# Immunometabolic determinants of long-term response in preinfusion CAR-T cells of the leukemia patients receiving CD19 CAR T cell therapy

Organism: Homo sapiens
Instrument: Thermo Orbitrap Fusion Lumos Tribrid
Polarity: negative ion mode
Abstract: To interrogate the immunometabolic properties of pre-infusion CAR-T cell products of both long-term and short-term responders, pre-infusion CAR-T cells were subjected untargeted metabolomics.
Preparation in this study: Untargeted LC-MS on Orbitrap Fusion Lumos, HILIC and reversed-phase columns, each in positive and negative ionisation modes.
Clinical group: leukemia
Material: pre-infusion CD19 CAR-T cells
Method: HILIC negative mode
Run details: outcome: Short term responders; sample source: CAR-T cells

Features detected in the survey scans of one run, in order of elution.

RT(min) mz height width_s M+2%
5.09 197.8526 2.1e5 10 -
5.09 154.9474 1.7e5 22 -
5.09 91.0302 1.3e5 20 -
5.09 310.9020 1.3e5 12 -
5.09 233.9242 9.4e4 12 -
5.09 334.9384 8.5e4 11 -
5.09 236.9528 7.5e4 10 -
5.09 314.9285 5.8e4 22 -
5.09 257.9605 5.3e4 12 -
5.09 268.9421 4.1e4 9 -
5.09 316.9816 3.9e4 12 -
5.09 197.9941 3.7e4 10 -
5.09 273.8909 3.4e4 10 -
5.10 232.9754 1.6e5 11 -
5.10 214.8798 1.6e5 5 -
5.10 166.1325 1.3e5 8 -
5.10 195.9062 4.7e4 8 -
5.11 189.8581 1.9e5 3 -
5.11 216.8804 5.2e4 4 -
5.11 225.9266 4.9e4 11 -
5.11 186.8643 4.4e4 3 -
5.11 218.8765 4.3e4 7 -
5.11 188.8613 4.1e4 3 -
5.12 213.8797 3.2e5 3 -
5.12 315.8333 2.9e5 2 -
5.12 317.8303 1.9e5 2 -
5.12 177.9032 1.3e5 3 -
5.12 174.8285 1.3e5 5 -
5.12 215.8768 1.2e5 3 -
5.12 321.9036 1.2e5 2 -
5.12 238.9127 4.9e4 9 -
5.12 176.8259 4.6e4 4 -
5.12 279.8666 3.2e4 9 -
5.12 312.8835 3.1e4 4 -
5.12 141.8682 3.0e4 3 -
5.12 116.9725 2.9e4 3 -
5.12 184.8868 2.8e4 2 -
5.13 221.8423 3.2e5 3 -
5.13 194.9061 3.1e5 7 -
5.13 256.8219 3.0e5 5 -
5.13 258.8189 2.7e5 3 -
5.13 253.8267 2.3e5 5 -
5.13 299.8661 1.9e5 4 -
5.13 297.8691 1.9e5 3 -
5.13 261.8131 1.6e5 4 -
5.13 232.8537 1.5e5 3 -
5.13 234.8508 1.0e5 3 -
5.13 196.8773 8.9e4 3 -
5.13 260.8160 7.6e4 5 -
5.13 301.8632 6.6e4 2 -
5.13 169.8340 6.3e4 3 -
5.13 265.8864 5.8e4 2 -
5.13 198.9082 5.2e4 2 -
5.13 202.0486 5.1e4 5 -
5.13 223.8393 4.9e4 2 -
5.13 192.9588 4.7e4 3 -
5.13 167.8366 4.5e4 4 -
5.13 202.1118 4.5e4 3 -
5.13 202.1056 4.4e4 7 -
5.13 220.8450 3.9e4 4 -
5.13 243.8814 3.8e4 3 -
5.13 121.9441 3.8e4 3 -
5.13 116.9345 3.3e4 7 -
5.14 202.0901 2.5e5 5 -
5.14 198.9548 1.7e5 3 -
5.14 159.8452 1.4e5 4 -
5.14 174.9643 1.2e5 5 -
5.14 171.8887 1.1e5 2 -
5.14 202.0963 1.1e5 5 -
5.14 119.9470 1.1e5 4 -
5.14 276.9778 1.1e5 3 -
5.14 191.8582 9.0e4 4 -
5.14 209.9488 9.0e4 3 -
5.14 252.9416 7.6e4 4 -
5.14 184.9380 6.7e4 14 -
5.14 201.6834 6.5e4 10 -
5.14 202.4723 6.1e4 3 -
5.14 173.8857 6.0e4 2 -
5.14 398.1043 5.9e4 3 -
5.14 193.8544 5.1e4 4 -
5.14 156.8659 5.0e4 4 -
5.14 165.8372 4.9e4 6 -
5.14 166.0180 4.9e4 7 -
5.14 266.9242 4.0e4 3 -
5.14 292.0608 3.9e4 9 -
5.14 176.9613 3.8e4 4 -
5.14 177.9131 3.7e4 3 -
5.14 222.9907 3.5e4 3 -
5.14 278.9749 3.5e4 2 -
5.14 178.2912 3.2e4 12 -
5.14 213.0171 3.2e4 5 -
5.14 177.8449 3.0e4 4 -
5.14 234.9307 2.9e4 17 -
5.14 151.0262 2.8e4 3 -
5.14 299.8293 2.8e4 3 -
5.15 162.8423 3.2e5 4 -
5.15 191.0198 2.9e5 4 -
5.15 239.9054 2.3e5 7 -
5.15 166.8356 2.1e5 4 -
5.15 275.0358 1.9e5 4 -
5.15 193.8156 1.6e5 3 -
5.15 241.9024 1.5e5 5 -
5.15 161.8424 1.5e5 5 -
5.15 371.1047 1.4e5 3 -
5.15 189.8616 1.0e5 3 -
5.15 168.9142 9.7e4 4 -
5.15 260.0709 9.6e4 9 -
5.15 219.8552 9.4e4 4 -
5.15 157.0367 8.6e4 4 -
5.15 168.8323 7.5e4 4 -
5.15 277.0328 6.9e4 4 -
5.15 202.0551 6.6e4 3 -
5.15 176.8367 6.5e4 3 -
5.15 182.9301 6.0e4 3 -
5.15 170.9112 5.9e4 4 -
5.15 157.8629 5.8e4 4 -
5.15 215.8606 5.4e4 3 -
5.15 321.0647 5.3e4 3 -
5.15 469.1418 5.1e4 4 -
5.15 195.0451 5.0e4 4 -
5.15 342.0781 4.7e4 3 -
5.15 373.1016 4.7e4 4 -
5.15 217.8581 4.6e4 4 -
5.15 265.0375 4.5e4 3 -
5.15 328.0624 4.0e4 3 -
5.15 300.0676 3.5e4 4 -
5.15 196.8876 3.3e4 3 -
5.15 200.8059 3.3e4 3 -
5.15 442.1421 2.9e4 5 -
5.15 231.0877 2.9e4 132 -
5.15 125.9000 2.8e4 46 -
5.15 151.8742 2.8e4 4 -
5.15 173.9679 2.8e4 4 -
5.15 94.9251 2.9e5 4 -
5.15 144.8697 2.4e5 3 -
5.15 172.8425 2.4e5 3 -
5.15 146.8668 2.3e5 4 -
5.15 174.8396 2.1e5 3 -
5.15 154.8688 7.0e4 3 -
5.15 108.9020 6.7e4 4 -
5.15 148.8638 6.5e4 3 -
5.15 96.9221 5.7e4 3 -
5.15 242.8798 5.0e4 3 -
5.15 110.8991 4.2e4 4 -
5.15 129.9945 3.0e4 2 -
5.15 244.8769 2.9e4 3 -
5.16 221.8522 9.4e4 4 -
5.16 132.8679 5.5e4 8 -
5.16 223.8490 3.6e4 3 -
5.16 134.8653 2.9e4 17 -
5.17 158.8468 1.2e5 8 -
5.18 315.8335 8.6e4 15 -
5.27 330.9191 8.2e4 10 35
5.27 276.9317 5.1e4 10 -
5.27 312.9086 4.4e4 13 -
5.28 258.9210 5.3e4 12 -
5.30 202.0574 6.0e4 4 -
5.31 162.8424 7.4e4 6 -
5.31 75.0106 2.9e4 10 -
5.32 75.0101 3.3e4 10 -
5.33 166.8360 4.1e4 10 -
5.34 116.0353 2.5e5 12 -
5.35 202.0899 2.5e5 8 -
5.35 129.0194 2.3e5 10 -
5.36 116.0100 5.5e4 27 -
5.37 232.9246 2.7e5 3 -
5.37 166.1325 1.6e5 8 -
5.37 292.8915 1.1e5 3 -
5.37 288.9089 1.1e5 5 -
5.37 364.8892 7.9e4 3 -
5.37 370.8688 6.9e4 3 -
5.37 202.1025 5.3e4 6 -
5.37 256.9611 5.2e4 4 -
5.37 310.9021 4.7e4 3 -
5.37 328.9589 4.4e4 4 -
5.38 202.0580 7.6e4 7 -
5.38 287.9115 3.9e4 5 -
5.39 128.9992 1.7e5 3 -
5.39 180.8597 4.5e4 36 -
5.39 202.0456 4.2e4 5 -
5.39 178.8588 3.0e4 26 -
5.40 116.9286 2.9e5 14 -
5.41 91.0301 8.5e4 2 -
5.41 232.8537 4.7e4 11 -
5.41 183.9996 2.9e4 8 -
5.42 128.9992 2.1e5 2 -
5.42 130.9963 1.4e5 6 -
5.42 177.8601 3.4e4 17 -
5.43 116.0353 2.8e5 2 -
5.43 129.0194 2.4e5 4 -
5.43 225.0259 1.0e5 5 -
5.43 174.8610 3.2e4 15 -
5.44 202.0899 2.0e5 4 -
5.44 223.0289 9.8e4 5 -
5.44 135.0312 9.2e4 11 -
5.44 227.0232 3.0e4 5 -
5.45 115.0401 2.6e5 10 -
5.45 202.0612 1.6e5 6 -
5.45 91.0302 1.1e5 4 -
5.45 133.0143 3.8e4 8 -
